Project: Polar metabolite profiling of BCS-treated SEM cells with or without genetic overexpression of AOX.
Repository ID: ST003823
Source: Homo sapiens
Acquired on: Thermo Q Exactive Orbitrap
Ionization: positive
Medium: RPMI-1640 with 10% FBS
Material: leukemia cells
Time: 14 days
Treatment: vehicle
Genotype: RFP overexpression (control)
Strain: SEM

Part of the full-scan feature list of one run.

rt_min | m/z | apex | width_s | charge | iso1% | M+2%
7.60 | 98.077 | 7.4e4 | 12 | - | - | -
7.60 | 145.086 | 6.8e4 | 9 | - | - | -
7.60 | 114.072 | 6.5e4 | 11 | - | - | -
7.60 | 233.134 | 6.5e4 | 8 | - | - | -
7.60 | 237.195 | 5.2e4 | 54 | - | - | -
7.60 | 192.038 | 5.1e4 | 9 | - | - | -
7.60 | 127.089 | 5.1e4 | 8 | - | - | -
7.60 | 366.137 | 4.2e4 | 17 | - | - | -
7.60 | 326.252 | 4.1e4 | 38 | - | - | -
7.62 | 189.086 | 2.0e5 | 14 | - | - | -
7.62 | 171.076 | 1.1e5 | 12 | - | - | -
7.62 | 262.091 | 7.7e4 | 18 | - | - | -
7.62 | 382.132 | 6.5e4 | 21 | - | - | -
7.62 | 383.149 | 6.4e4 | 12 | - | - | -
7.62 | 457.302 | 6.3e4 | 47 | - | - | -
7.62 | 297.133 | 4.9e4 | 35 | - | - | -
7.65 | 201.050 | 1.9e5 | 15 | - | - | -
7.65 | 146.081 | 1.4e5 | 17 | - | - | -
7.65 | 123.040 | 1.3e5 | 42 | - | - | -
7.67 | 440.102 | 7.3e4 | 26 | - | - | -
7.70 | 170.128 | 3.4e5 | 27 | - | - | -
7.70 | 786.156 | 2.3e5 | 11 | 1 | 34 | -
7.70 | 229.154 | 1.3e5 | 15 | - | - | -
7.70 | 410.008 | 5.0e4 | 12 | - | - | -
7.70 | 354.983 | 4.6e4 | 12 | - | - | -
7.72 | 191.139 | 8.2e4 | 14 | - | - | -
7.72 | 139.018 | 4.5e4 | 23 | - | - | -
7.72 | 434.332 | 4.2e4 | 30 | - | - | -
7.72 | 445.381 | 4.1e4 | 15 | - | - | -
7.75 | 252.107 | 1.6e5 | 57 | - | - | -
7.75 | 257.026 | 9.9e4 | 17 | - | - | -
7.78 | 280.101 | 4.9e4 | 15 | - | - | -
7.80 | 152.056 | 1.8e5 | 20 | - | - | -
7.80 | 327.101 | 1.1e5 | 39 | - | - | -
7.80 | 164.066 | 8.8e4 | 44 | - | - | -
7.80 | 345.163 | 5.6e4 | 9 | - | - | -
7.80 | 261.120 | 5.0e4 | 27 | - | - | -
7.80 | 103.039 | 4.1e4 | 23 | - | - | -
7.83 | 430.088 | 1.4e5 | 15 | - | - | -
7.85 | 89.034 | 4.4e5 | 20 | - | - | -
7.85 | 134.081 | 1.4e5 | 27 | - | - | -
7.85 | 162.105 | 7.1e4 | 8 | - | - | -
7.85 | 162.119 | 6.9e4 | 11 | - | - | -
7.85 | 247.057 | 5.2e4 | 6 | - | - | -
7.85 | 224.112 | 4.4e4 | 24 | - | - | -
7.88 | 161.092 | 5.3e4 | 18 | - | - | -
7.88 | 261.143 | 5.2e4 | 15 | - | - | -
7.88 | 346.195 | 4.5e4 | 8 | - | - | -
7.90 | 367.003 | 2.0e5 | 14 | - | - | -
7.90 | 630.043 | 1.1e5 | 6 | - | - | -
7.90 | 230.113 | 1.1e5 | 15 | - | - | -
7.90 | 195.037 | 5.4e4 | 11 | - | - | -
7.90 | 254.123 | 4.9e4 | 9 | - | - | -
7.90 | 343.232 | 4.4e4 | 14 | - | - | -
7.90 | 324.200 | 4.0e4 | 8 | - | - | -
7.93 | 274.103 | 5.5e5 | 12 | 1 | 10 | -
7.93 | 263.159 | 3.7e5 | 12 | 1 | 11 | -
7.93 | 160.133 | 3.0e5 | 18 | - | - | -
7.93 | 277.101 | 2.1e5 | 14 | - | - | -
7.93 | 597.969 | 5.3e4 | 9 | - | - | -
7.95 | 277.088 | 4.6e5 | 12 | 1 | 9 | -
7.95 | 434.247 | 1.1e5 | 11 | - | - | -
7.95 | 320.179 | 7.0e4 | 9 | - | - | -
7.95 | 297.092 | 5.2e4 | 14 | - | - | -
7.98 | 336.022 | 2.9e5 | 42 | - | - | -
7.98 | 188.139 | 2.5e5 | 23 | - | - | -
7.98 | 144.102 | 1.6e5 | 14 | - | - | -
7.98 | 275.073 | 8.2e4 | 36 | - | - | -
7.98 | 293.062 | 5.4e4 | 9 | - | - | -
7.98 | 162.997 | 4.6e4 | 47 | - | - | -
7.98 | 708.504 | 4.2e4 | 30 | - | - | -
8.00 | 192.086 | 1.3e5 | 11 | - | - | -
8.00 | 118.122 | 8.1e4 | 77 | - | - | -
8.00 | 296.071 | 4.6e4 | 20 | - | - | -
8.03 | 329.060 | 2.3e5 | 9 | - | - | -
8.03 | 351.041 | 2.1e5 | 9 | - | - | -
8.03 | 367.091 | 1.2e5 | 42 | - | - | -
8.03 | 288.190 | 1.2e5 | 11 | - | - | -
8.03 | 202.082 | 8.9e4 | 9 | - | - | -
8.03 | 255.008 | 7.2e4 | 48 | - | - | -
8.03 | 168.076 | 5.6e4 | 17 | - | - | -
8.06 | 173.092 | 6.4e5 | 12 | 1 | 7 | -
8.06 | 205.190 | 3.0e5 | 116 | - | - | -
8.06 | 219.097 | 1.0e5 | 17 | - | - | -
8.06 | 221.112 | 6.4e4 | 11 | - | - | -
8.08 | 249.107 | 5.1e5 | 12 | 1 | 11 | -
8.08 | 156.101 | 1.5e5 | 15 | - | - | -
8.08 | 240.107 | 5.2e4 | 6 | - | - | -
8.08 | 209.003 | 5.2e4 | 14 | - | - | -
8.11 | 161.164 | 1.8e5 | 45 | - | - | -
8.11 | 244.128 | 1.8e5 | 14 | - | - | -
8.11 | 311.107 | 1.0e5 | 24 | - | - | -
8.11 | 213.123 | 9.4e4 | 17 | - | - | -
8.11 | 112.075 | 7.0e4 | 20 | - | - | -
8.11 | 156.065 | 4.1e4 | 23 | - | - | -
8.11 | 380.146 | 4.1e4 | 11 | - | - | -
8.13 | 151.029 | 2.1e5 | 35 | - | - | -
8.13 | 178.122 | 1.6e5 | 26 | - | - | -
8.13 | 130.086 | 1.3e5 | 23 | - | - | -
8.13 | 274.186 | 5.9e4 | 9 | - | - | -
8.13 | 258.108 | 5.4e4 | 11 | - | - | -
8.13 | 351.026 | 5.0e4 | 6 | - | - | -
8.13 | 229.042 | 4.2e4 | 29 | - | - | -
8.16 | 158.153 | 3.6e5 | 24 | - | - | -
8.16 | 167.045 | 1.6e5 | 11 | - | - | -
8.16 | 171.063 | 6.1e4 | 8 | - | - | -
8.16 | 274.091 | 5.2e4 | 6 | - | - | -
8.18 | 149.026 | 5.2e5 | 11 | - | - | -
8.18 | 185.055 | 3.9e5 | 12 | - | - | -
8.18 | 359.037 | 1.2e5 | 12 | - | - | -
8.18 | 137.034 | 1.2e5 | 8 | - | - | -
8.18 | 75.099 | 1.0e5 | 42 | - | - | -
8.18 | 225.048 | 6.9e4 | 14 | - | - | -
8.18 | 309.040 | 4.8e4 | 35 | - | - | -
8.18 | 316.062 | 4.4e4 | 15 | - | - | -
8.21 | 106.086 | 6.0e5 | 15 | - | - | -
8.21 | 148.096 | 2.7e5 | 20 | - | - | -
8.21 | 194.117 | 2.4e5 | 189 | - | - | -
8.21 | 247.092 | 2.2e5 | 16 | - | - | -
8.21 | 154.044 | 2.2e5 | 15 | - | - | -
8.21 | 213.015 | 1.3e5 | 10 | - | - | -
8.21 | 469.274 | 8.2e4 | 24 | - | - | -
8.21 | 74.023 | 7.6e4 | 9 | - | - | -
8.21 | 159.076 | 6.3e4 | 11 | - | - | -
8.23 | 270.147 | 2.4e5 | 19 | - | - | -
8.23 | 214.070 | 2.2e5 | 19 | - | - | -
8.23 | 194.102 | 1.6e5 | 39 | - | - | -
8.23 | 331.042 | 1.5e5 | 9 | - | - | -
8.23 | 153.090 | 9.9e4 | 35 | - | - | -
8.23 | 158.081 | 9.5e4 | 27 | - | - | -
8.23 | 117.113 | 9.3e4 | 27 | - | - | -
8.23 | 147.022 | 8.9e4 | 20 | - | - | -
8.23 | 399.085 | 8.6e4 | 19 | - | - | -
8.23 | 284.196 | 6.3e4 | 39 | - | - | -
8.23 | 722.503 | 5.7e4 | 50 | - | - | -
8.26 | 203.102 | 3.6e5 | 12 | - | - | -
8.26 | 303.048 | 1.8e5 | 6 | - | - | -
8.26 | 167.033 | 1.6e5 | 16 | - | - | -
8.26 | 366.113 | 1.5e5 | 7 | - | - | -
8.26 | 326.087 | 1.4e5 | 12 | - | - | -
8.26 | 160.060 | 1.0e5 | 15 | - | - | -
8.26 | 143.045 | 7.2e4 | 26 | - | - | -
8.26 | 788.607 | 6.2e4 | 57 | - | - | -
8.28 | 132.065 | 6.3e5 | 15 | - | - | -
8.28 | 298.092 | 2.3e5 | 7 | - | - | -
8.28 | 569.059 | 2.1e5 | 7 | - | - | -
8.28 | 186.076 | 2.1e5 | 10 | - | - | -
8.28 | 291.020 | 1.8e5 | 10 | - | - | -
8.28 | 413.060 | 1.6e5 | 7 | - | - | -
8.28 | 79.228 | 1.3e5 | 10 | - | - | -
8.28 | 260.075 | 1.1e5 | 22 | - | - | -
8.28 | 140.070 | 1.0e5 | 7 | - | - | -
8.28 | 185.044 | 9.9e4 | 18 | - | - | -
8.28 | 101.059 | 9.1e4 | 83 | - | - | -
8.28 | 350.119 | 9.0e4 | 6 | - | - | -
8.28 | 127.050 | 8.6e4 | 13 | - | - | -
8.28 | 248.076 | 8.2e4 | 25 | - | - | -
8.31 | 285.012 | 5.3e5 | 7 | - | - | -
8.31 | 215.054 | 4.9e5 | 16 | - | - | -
8.31 | 237.107 | 4.6e5 | 21 | - | - | -
8.31 | 98.984 | 4.1e5 | 9 | - | - | -
8.31 | 253.103 | 3.8e5 | 30 | - | - | -
8.31 | 292.114 | 3.4e5 | 7 | - | - | -
8.31 | 155.045 | 3.1e5 | 12 | - | - | -
8.31 | 227.102 | 2.6e5 | 12 | - | - | -
8.31 | 195.061 | 2.5e5 | 15 | - | - | -
8.31 | 344.088 | 2.1e5 | 9 | - | - | -
8.31 | 245.112 | 2.1e5 | 9 | - | - | -
8.31 | 178.034 | 2.1e5 | 13 | - | - | -
8.31 | 645.012 | 2.1e5 | 7 | - | - | -
8.31 | 178.071 | 2.0e5 | 13 | - | - | -
8.31 | 300.993 | 1.8e5 | 9 | - | - | -
8.31 | 366.973 | 1.7e5 | 12 | - | - | -
8.31 | 128.045 | 1.6e5 | 10 | - | - | -
8.31 | 641.005 | 1.5e5 | 7 | - | - | -
8.31 | 150.076 | 1.4e5 | 10 | - | - | -
8.31 | 262.999 | 1.4e5 | 7 | - | - | -
8.31 | 514.053 | 1.4e5 | 10 | - | - | -
8.31 | 79.006 | 1.3e5 | 9 | - | - | -
8.31 | 354.081 | 1.3e5 | 12 | - | - | -
8.31 | 339.045 | 9.7e4 | 16 | - | - | -
8.31 | 270.117 | 9.4e4 | 30 | - | - | -
8.31 | 89.107 | 9.1e4 | 29 | - | - | -
8.31 | 88.063 | 8.8e4 | 15 | - | - | -
8.31 | 274.066 | 8.4e4 | 21 | - | - | -
8.31 | 532.065 | 7.4e4 | 7 | - | - | -
8.33 | 173.055 | 6.6e5 | 62 | - | - | -
8.33 | 258.044 | 6.1e5 | 7 | - | - | -
8.33 | 242.086 | 5.3e5 | 12 | - | - | -
8.33 | 183.086 | 5.1e5 | 9 | - | - | -
8.33 | 250.091 | 4.9e5 | 26 | 1 | 13 | -
8.33 | 340.985 | 4.9e5 | 10 | - | - | -
8.33 | 305.000 | 4.8e5 | 10 | - | - | -
8.33 | 360.966 | 4.4e5 | 9 | - | - | -
8.33 | 233.076 | 4.3e5 | 29 | - | - | -
8.33 | 168.076 | 4.1e5 | 9 | - | - | -
8.33 | 293.037 | 3.8e5 | 12 | - | - | -
8.33 | 189.039 | 3.6e5 | 12 | - | - | -
8.33 | 168.011 | 3.5e5 | 10 | - | - | -
8.33 | 90.055 | 3.4e5 | 12 | - | - | -
